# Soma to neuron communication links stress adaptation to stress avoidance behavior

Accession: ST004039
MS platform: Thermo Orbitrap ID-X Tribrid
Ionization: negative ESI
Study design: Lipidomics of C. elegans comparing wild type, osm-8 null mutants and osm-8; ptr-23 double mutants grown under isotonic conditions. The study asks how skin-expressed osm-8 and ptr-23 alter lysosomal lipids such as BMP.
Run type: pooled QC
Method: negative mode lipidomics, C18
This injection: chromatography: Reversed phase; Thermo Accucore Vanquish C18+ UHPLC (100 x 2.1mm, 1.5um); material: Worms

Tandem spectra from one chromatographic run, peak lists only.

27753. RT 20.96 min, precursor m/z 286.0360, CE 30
261.0912:8 225.9790:19 201.9799:10 183.9690:9 80.8761:8 61.0518:9 59.0138:100

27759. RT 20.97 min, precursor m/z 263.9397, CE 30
129.5087:100 72.6228:88 56.8598:87

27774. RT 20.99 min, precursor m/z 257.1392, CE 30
257.1411:100 166.1100:48

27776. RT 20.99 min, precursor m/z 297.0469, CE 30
297.0473:100 215.0918:81 63.0822:66

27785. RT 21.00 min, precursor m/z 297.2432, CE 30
297.2438:100 116.0536:12

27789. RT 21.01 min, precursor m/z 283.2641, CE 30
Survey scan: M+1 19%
283.3462:1 283.3303:1 283.2642:100 283.1986:1

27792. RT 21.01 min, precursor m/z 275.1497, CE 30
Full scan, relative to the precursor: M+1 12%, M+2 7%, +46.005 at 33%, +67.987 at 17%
275.1521:100 181.7896:79 59.9876:88 59.0140:87

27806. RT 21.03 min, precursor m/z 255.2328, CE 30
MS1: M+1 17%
255.2328:100 173.0463:1

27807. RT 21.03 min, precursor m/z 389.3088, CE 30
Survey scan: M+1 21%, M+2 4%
59.0138:100

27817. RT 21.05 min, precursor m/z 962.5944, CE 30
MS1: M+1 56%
273.3694:83 250.2519:100

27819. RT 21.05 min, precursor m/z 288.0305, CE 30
228.9803:5 227.9732:16 203.9730:15 59.0139:100

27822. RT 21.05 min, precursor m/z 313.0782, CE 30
91.0219:100 86.1461:6 84.5451:9 74.5336:7 61.2769:8 59.0139:11

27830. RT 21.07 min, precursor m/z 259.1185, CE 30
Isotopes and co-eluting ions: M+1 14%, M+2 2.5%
259.1208:84 121.0297:100 87.0089:96

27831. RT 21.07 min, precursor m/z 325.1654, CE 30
325.1665:100 254.6269:90 94.7926:93 62.8898:91

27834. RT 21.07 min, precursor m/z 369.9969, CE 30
156.2457:26 59.0138:100 54.4611:29

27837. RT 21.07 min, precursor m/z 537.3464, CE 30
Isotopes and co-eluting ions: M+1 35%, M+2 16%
477.3268:100 150.0203:45 59.0137:90 56.9002:49

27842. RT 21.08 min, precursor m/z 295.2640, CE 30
295.2660:100 149.8844:20 111.7764:23 106.6416:21 85.8283:21 52.7537:25

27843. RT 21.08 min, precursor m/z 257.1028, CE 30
223.8929:100

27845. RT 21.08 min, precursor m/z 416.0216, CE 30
411.4522:31 336.9182:32 189.0986:31 87.0927:31 59.0140:100

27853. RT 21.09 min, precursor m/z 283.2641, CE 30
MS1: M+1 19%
283.3466:1 283.3297:1 283.2642:100 283.1985:1

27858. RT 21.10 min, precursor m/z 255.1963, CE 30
255.1997:100 101.9597:14

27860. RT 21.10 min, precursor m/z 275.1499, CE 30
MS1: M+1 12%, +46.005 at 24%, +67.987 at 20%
275.1523:89 264.5594:63 134.4135:75 73.0289:70 59.0139:100

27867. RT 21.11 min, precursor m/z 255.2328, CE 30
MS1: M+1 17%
255.2328:100 173.0454:1

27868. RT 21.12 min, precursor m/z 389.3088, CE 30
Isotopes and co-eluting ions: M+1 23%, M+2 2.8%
59.0138:100

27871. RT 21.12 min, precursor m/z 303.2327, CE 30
303.2286:72 282.0805:57 87.0092:96 83.8899:60 59.0137:100

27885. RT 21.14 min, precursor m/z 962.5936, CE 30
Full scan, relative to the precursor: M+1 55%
716.5427:82 679.9052:84 663.7913:79 518.2693:100 504.2421:82 420.0818:96 194.9115:78 114.0468:78

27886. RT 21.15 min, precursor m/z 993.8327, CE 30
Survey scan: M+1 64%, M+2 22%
862.8411:89 590.1152:82 527.7601:100 350.5892:85 216.4741:78

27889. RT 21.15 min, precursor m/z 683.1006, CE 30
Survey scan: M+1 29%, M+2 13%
680.0363:85 315.6179:100 277.7182:79 102.3790:79 102.0785:91 73.8385:76

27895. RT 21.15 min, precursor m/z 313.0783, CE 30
286.1507:13 91.0218:100 70.5126:11 64.8027:11 63.1028:11 59.0136:12 54.5238:12 53.5256:12

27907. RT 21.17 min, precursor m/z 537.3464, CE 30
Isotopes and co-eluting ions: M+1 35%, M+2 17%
477.3250:60 360.2591:50 305.7972:39 169.0082:49 59.0139:100
